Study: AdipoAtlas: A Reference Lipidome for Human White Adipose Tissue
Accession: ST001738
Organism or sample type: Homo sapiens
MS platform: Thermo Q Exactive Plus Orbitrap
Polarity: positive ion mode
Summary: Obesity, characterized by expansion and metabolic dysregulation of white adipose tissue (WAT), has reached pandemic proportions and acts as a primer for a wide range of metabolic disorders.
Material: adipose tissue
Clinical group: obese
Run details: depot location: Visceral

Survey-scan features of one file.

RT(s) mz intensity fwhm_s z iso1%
126 194.104 2.5e5 5 - -
126 286.283 2.5e5 8 - -
126 197.103 2.0e5 8 - -
126 202.185 2.0e5 8 - -
126 243.135 1.9e5 11 - -
126 220.119 1.9e5 11 - -
126 193.145 1.9e5 8 - -
126 272.162 1.8e5 7 - -
126 200.093 1.7e5 6 - -
127 155.047 2.4e5 10 - -
127 273.117 3.9e5 17 - -
127 413.349 2.8e5 11 - -
127 557.377 2.7e5 17 - -
128 206.140 5.0e5 9 - -
128 164.093 3.0e5 9 - -
128 193.109 2.4e5 7 - -
128 362.759 2.4e5 11 - -
128 165.051 1.3e6 3 - -
128 525.288 9.0e5 10 - -
128 211.109 5.7e5 10 - -
128 514.377 2.3e5 15 - -
129 810.549 4.7e5 31 - -
129 541.262 3.5e5 10 - -
129 355.220 3.1e5 18 - -
129 522.339 7.0e5 11 1 16
129 543.362 6.7e5 40 2 64
129 227.128 5.2e5 8 - -
129 229.050 3.3e5 18 - -
129 188.023 2.8e5 14 - -
130 170.013 2.3e5 10 - -
131 272.186 2.0e6 12 1 14
131 227.125 6.9e5 8 - -
131 199.097 4.5e5 8 - -
131 526.292 2.5e5 11 - -
131 592.398 2.3e5 9 - -
131 571.429 1.0e6 10 2 74
131 206.140 6.8e5 4 - -
131 280.186 5.6e5 6 3 48
131 811.051 4.1e5 38 2 62
131 211.039 4.0e5 15 - -
131 578.884 3.9e5 13 - -
131 191.129 3.4e5 8 - -
131 229.012 3.0e5 16 - -
131 221.151 2.6e5 9 - -
131 242.175 2.5e5 12 3 42
131 245.151 2.5e5 11 - -
131 164.118 2.4e5 12 - -
131 217.015 2.0e5 10 - -
132 419.775 7.7e5 6 2 39
132 536.372 4.4e5 11 2 68
132 264.196 3.6e5 13 1 27
132 692.406 2.4e5 20 - -
135 534.356 2.6e5 11 - -
136 304.264 5.3e5 11 - -
136 506.317 4.4e5 15 - -
136 156.102 2.1e5 7 - -
137 578.383 5.9e5 15 - -
137 293.191 3.7e5 37 - -
138 529.382 3.4e5 10 - -
138 164.093 2.2e5 5 - -
138 557.414 6.7e5 6 2 48
138 353.232 5.2e5 6 1 35
138 214.084 3.8e5 12 - -
138 312.202 2.9e5 5 - -
138 546.375 2.2e5 9 - -
139 168.113 4.3e5 18 - -
139 455.260 1.8e5 11 - -
140 748.484 3.3e5 9 - -
140 465.062 1.9e5 6 - -
140 465.313 2.0e5 6 - -
141 202.107 4.5e5 13 - -
141 214.095 3.1e5 21 - -
141 310.377 2.0e5 5 - -
142 315.149 6.6e5 11 1 21
142 464.358 3.7e5 6 1 22
142 692.476 3.6e5 7 2 85
142 654.339 3.1e5 9 - -
142 316.181 3.1e5 9 - -
142 480.309 2.5e5 12 - -
142 372.251 2.3e5 9 - -
142 861.096 2.0e5 15 - -
142 656.465 1.9e5 13 - -
143 175.098 2.8e5 12 - -
143 164.093 2.6e5 7 - -
143 217.107 2.1e5 4 - -
144 295.161 1.4e6 13 1 11
144 192.123 1.0e6 12 - -
144 317.143 9.2e5 13 - -
144 325.196 4.3e5 11 2 30
144 653.336 8.6e5 11 - -
144 335.685 3.8e5 12 2 42
144 536.390 2.8e5 6 2 42
145 235.129 1.0e6 13 - -
145 560.328 3.8e5 8 1 32
145 324.694 1.5e6 9 - -
145 327.172 2.2e5 9 - -
145 335.154 2.0e5 9 - -
146 407.316 6.6e5 6 1 30
146 214.084 3.2e5 15 - -
146 212.092 2.6e5 4 - -
146 217.107 2.0e5 3 - -
147 278.186 2.3e6 5 2 32
147 593.443 1.7e6 5 2 61
147 183.102 1.5e6 5 1 12
147 569.315 1.3e6 6 1 29
147 436.327 8.0e5 6 1 25
147 555.365 4.8e5 5 - -
147 585.289 3.8e5 6 - -
147 165.091 2.7e5 6 - -
147 241.105 2.3e5 6 - -
147 196.097 2.2e5 4 - -
148 558.386 4.4e5 6 2 54
148 441.283 3.1e5 5 - -
148 556.369 3.1e5 5 2 53
148 579.892 2.6e5 7 - -
148 173.117 2.5e5 4 - -
148 860.594 2.1e5 27 1 49
148 568.388 2.6e5 4 2 58
148 164.093 1.8e5 3 - -
149 565.375 1.1e6 23 2 67
149 377.233 7.2e5 8 2 39
149 301.118 5.1e5 5 - -
149 578.339 4.0e5 14 1 28
149 846.579 3.6e5 9 2 86
149 615.419 2.8e5 16 - -
149 155.107 2.6e5 7 - -
149 316.017 2.5e5 6 - -
149 736.433 2.3e5 8 - -
149 317.118 2.0e5 11 - -
149 171.102 2.0e5 67 - -
149 628.427 2.0e5 6 2 63
149 883.109 1.8e5 28 2 79
149 154.098 1.9e6 13 1 8
149 579.427 8.8e5 6 2 67
149 177.055 7.1e5 308 - -
149 150.113 6.8e5 9 - -
149 832.563 6.4e5 14 2 78
149 394.267 6.2e5 4 2 51
149 600.396 6.2e5 7 2 58
149 854.576 4.9e5 18 1 46
149 315.615 4.5e5 4 - -
149 579.390 4.5e5 15 - -
149 333.145 4.3e5 6 - -
149 394.518 4.2e5 5 - -
149 525.354 3.8e5 4 3 93
149 163.133 3.5e5 212 - -
149 868.592 3.3e5 7 1 55
149 551.396 2.5e5 5 2 65
149 283.149 2.3e5 91 - -
150 315.816 5.1e5 5 - -
150 263.348 2.1e5 7 - -
150 615.921 2.0e5 16 - -
151 179.093 4.7e5 6 - -
151 152.118 3.9e5 18 - -
151 219.135 3.6e5 6 - -
151 233.151 3.0e5 6 - -
151 175.098 2.9e5 6 - -
151 164.093 2.5e5 5 - -
152 244.227 5.0e5 6 1 20
154 529.364 2.5e5 7 1 32
154 314.233 6.4e5 5 1 22
155 184.986 2.9e5 9 - -
155 371.316 2.1e5 19 - -
155 287.108 2.9e5 12 - -
156 242.175 3.4e5 6 - -
156 413.251 9.8e5 5 1 20
156 550.344 4.6e5 11 1 34
156 714.489 3.3e5 5 2 67
156 705.520 3.0e5 15 - -
156 227.201 2.7e5 7 - -
156 229.105 1.8e5 9 - -
157 165.114 1.7e6 10 - -
157 204.125 6.0e5 15 - -
157 177.114 5.6e5 5 - -
157 167.093 4.8e5 12 - -
157 231.135 4.3e5 15 - -
157 169.109 4.1e5 14 - -
157 202.109 3.8e5 4 - -
157 164.093 3.1e5 5 - -
157 558.403 1.7e5 5 - -
157 194.140 5.7e5 7 - -
157 259.180 4.5e5 4 - -
157 171.027 3.8e5 4 - -
157 646.440 1.8e5 7 - -
157 166.071 1.7e5 4 - -
158 587.388 1.8e6 18 2 61
158 430.961 8.9e5 4 3 79
158 398.342 3.9e5 4 1 33
158 637.432 3.5e5 12 2 73
158 385.257 3.4e5 9 - -
158 465.313 2.2e5 3 - -
158 189.114 2.2e5 16 - -
158 600.083 2.1e5 8 - -
158 499.286 1.9e5 6 - -
158 615.456 1.7e6 5 2 68
158 208.097 9.6e5 5 1 14
158 210.074 7.1e5 4 - -
158 180.125 6.5e5 15 - -
158 206.140 5.6e5 15 - -
158 169.145 4.4e5 15 - -
158 181.145 4.0e5 12 - -
158 323.974 3.6e5 5 - -
158 622.365 3.2e5 20 - -
158 221.151 2.6e5 15 - -
158 154.134 2.5e5 14 - -
158 193.145 2.5e5 4 - -
158 183.124 2.5e5 15 - -
158 575.729 2.2e5 8 3 92
158 465.062 1.9e5 5 - -
158 162.091 1.7e5 5 - -
159 304.696 6.8e5 5 2 45
159 601.404 5.5e5 22 - -
159 810.550 2.7e5 6 1 60
159 313.711 2.4e5 6 - -
159 372.451 2.3e5 6 - -
159 296.183 1.9e5 5 - -
159 384.253 1.4e6 9 - -
159 357.698 1.1e6 7 - -
159 166.086 7.7e5 8 - -
159 338.194 4.8e5 5 2 38
159 307.174 3.3e5 5 - -
159 202.109 3.1e5 3 - -
159 580.398 1.9e5 6 2 80
160 623.417 6.9e5 9 - -
160 152.071 4.7e5 4 - -
160 315.687 4.5e5 5 2 34
160 629.315 3.2e5 5 - -
160 164.093 2.9e5 3 - -
160 315.156 2.8e5 4 - -
160 876.589 2.6e5 11 - -
160 357.167 2.0e5 7 - -
160 372.251 1.7e5 11 - -
160 613.341 8.7e5 6 1 32
160 890.605 2.4e5 10 2 77
160 316.017 2.2e5 5 - -
160 590.739 2.1e5 13 - -
161 153.114 2.2e6 10 - -
161 212.074 1.6e6 243 - -
161 192.125 1.2e6 15 - -
161 167.129 1.1e6 15 - -
161 178.109 1.0e6 15 - -
161 313.210 8.9e5 5 - -
161 697.362 8.3e5 6 1 30
161 601.440 7.0e5 5 2 59
161 179.129 6.5e5 15 - -
161 194.140 6.4e5 8 - -
161 152.118 5.6e5 15 - -
161 855.078 4.5e5 8 - -
161 233.151 4.4e5 12 - -
161 358.200 4.3e5 6 - -
161 601.905 3.9e5 21 - -
161 208.156 3.7e5 12 - -
161 622.409 3.3e5 4 - -
161 525.354 2.9e5 4 3 101
161 349.185 2.6e5 7 2 42
161 384.582 2.3e5 8 3 74
161 183.088 2.2e5 16 - -
161 164.101 2.1e5 8 - -
161 152.101 2.1e5 15 - -
162 279.155 1.4e6 12 - -
162 190.109 9.6e5 15 - -
162 252.678 6.3e5 8 - -
162 203.139 6.2e5 9 - -
162 288.280 5.9e5 5 - -
162 504.348 5.4e5 4 2 54
162 217.120 4.9e5 15 - -
162 236.149 4.8e5 10 - -
162 604.354 4.1e5 8 1 28
162 315.615 3.7e5 5 - -
162 869.094 3.3e5 7 - -
162 206.104 2.7e5 16 - -
162 214.095 2.6e5 10 - -
162 416.228 2.3e5 4 - -
162 416.316 2.2e5 5 - -
162 713.336 2.1e5 6 - -
162 156.113 2.1e5 15 - -
162 624.420 2.0e5 11 - -
162 362.173 1.8e5 15 - -
162 155.129 5.7e5 15 - -
162 293.191 3.9e5 4 - -
162 394.518 3.4e5 4 - -
162 252.929 3.2e5 6 - -
162 602.443 2.6e5 4 - -
162 777.511 1.8e5 4 - -
163 339.188 1.6e6 11 1 14
163 336.253 1.2e6 6 1 18
163 336.568 1.1e6 9 3 62
163 302.305 9.8e5 8 1 19
163 323.473 9.8e5 9 - -
163 323.723 6.7e5 10 2 24
163 394.267 4.5e5 5 2 61
163 315.816 3.9e5 4 - -
163 400.357 3.4e5 4 - -
163 590.404 3.1e5 9 - -
163 877.091 2.6e5 13 - -
163 208.119 2.5e5 15 - -
163 203.104 2.3e5 11 - -
163 622.911 2.2e5 5 - -
163 473.411 2.0e5 8 - -
163 270.279 1.6e6 7 1 16
163 609.903 8.7e5 22 2 41
163 623.918 6.1e5 10 - -
163 406.203 5.5e5 4 1 28
163 161.082 5.4e5 15 - -
163 254.175 5.1e5 4 - -
163 599.748 2.8e5 8 - -
163 316.285 2.2e5 7 - -
163 253.180 2.1e5 5 - -
163 155.093 2.0e5 15 - -
164 165.114 1.4e6 6 - -
164 152.082 3.6e5 15 - -
164 310.272 2.7e5 7 - -
164 289.286 2.6e5 3 - -
164 166.098 2.6e5 14 - -
164 150.103 2.6e5 15 - -
164 249.219 1.8e5 2 - -
164 258.979 4.0e5 9 - -
164 191.129 3.1e5 13 - -
164 235.167 2.8e5 6 - -
164 220.156 2.7e5 22 - -
165 350.269 1.6e6 9 1 25
165 361.169 1.3e6 16 - -
165 414.337 1.1e6 4 1 30
165 288.281 6.1e5 6 - -
165 399.246 4.7e5 9 2 41
165 736.502 3.3e5 6 2 61
165 154.117 1.9e5 21 - -
165 280.227 8.3e5 4 1 15
165 214.095 3.2e5 20 - -
165 164.093 3.0e5 7 - -
165 209.103 2.3e5 15 - -
166 242.175 1.4e6 4 3 32
166 244.227 4.1e5 4 - -
166 409.153 2.5e5 4 - -
166 362.759 1.3e6 5 2 45
166 312.290 1.9e5 5 - -
167 210.058 9.1e5 320 - -
167 176.093 7.6e5 16 - -
167 177.114 5.6e5 10 - -
167 165.077 4.8e5 15 - -
167 175.098 4.7e5 15 - -
167 202.109 4.0e5 8 - -
167 368.226 3.5e5 8 1 29
167 188.093 3.2e5 13 - -
167 229.120 3.1e5 15 - -
167 316.212 2.5e5 8 - -
167 300.008 2.0e5 6 - -
168 609.401 1.3e6 18 - -
168 224.114 1.1e6 5 1 14
168 231.021 8.4e5 8 - -
168 249.031 8.0e5 10 - -
168 257.097 2.8e5 18 - -
168 374.263 2.3e5 6 - -
168 233.054 2.3e5 8 - -
168 217.105 3.3e5 19 - -
169 154.985 4.6e5 8 - -
169 226.015 4.4e5 11 - -
169 248.994 3.2e5 9 - -
169 251.064 2.4e5 9 - -
170 292.248 6.4e5 5 1 16
170 208.005 9.7e5 10 - -
170 189.994 7.2e5 10 - -
171 267.042 3.3e5 9 - -
173 202.109 2.9e5 4 - -
173 170.027 2.2e5 172 - -
173 242.186 2.2e5 7 - -
173 221.170 5.9e5 10 - -
173 382.347 3.2e5 12 - -
173 480.353 2.7e5 8 1 35
175 161.968 6.0e5 13 - -
175 326.269 2.0e5 15 - -
175 192.113 5.3e5 5 - -
175 205.105 5.0e5 13 - -
175 227.086 4.3e5 12 - -
175 213.116 3.8e5 4 - -
175 157.084 2.2e5 100 - -
176 211.111 1.9e5 4 - -
176 334.238 2.1e6 7 1 22
177 214.084 3.9e5 7 - -
177 292.264 1.9e5 6 - -
178 198.997 1.8e5 11 - -
178 325.171 3.3e5 6 - -
179 290.269 5.6e5 8 - -
179 204.125 5.4e5 6 - -
179 206.140 4.7e5 4 - -
179 175.098 4.3e5 3 - -
179 181.145 3.4e5 10 - -
179 208.156 3.2e5 5 - -
179 218.140 2.7e5 4 - -
179 191.129 2.5e5 5 - -
179 164.118 2.3e5 8 - -
179 198.997 2.0e5 14 - -
179 152.107 1.9e5 6 - -
180 318.279 7.9e5 5 1 32
180 764.479 7.2e5 7 1 46
180 637.469 5.6e5 9 2 67
180 312.253 3.6e5 19 - -
180 374.263 3.1e5 6 1 31
181 163.098 1.8e6 7 - -
181 179.093 4.3e5 5 - -
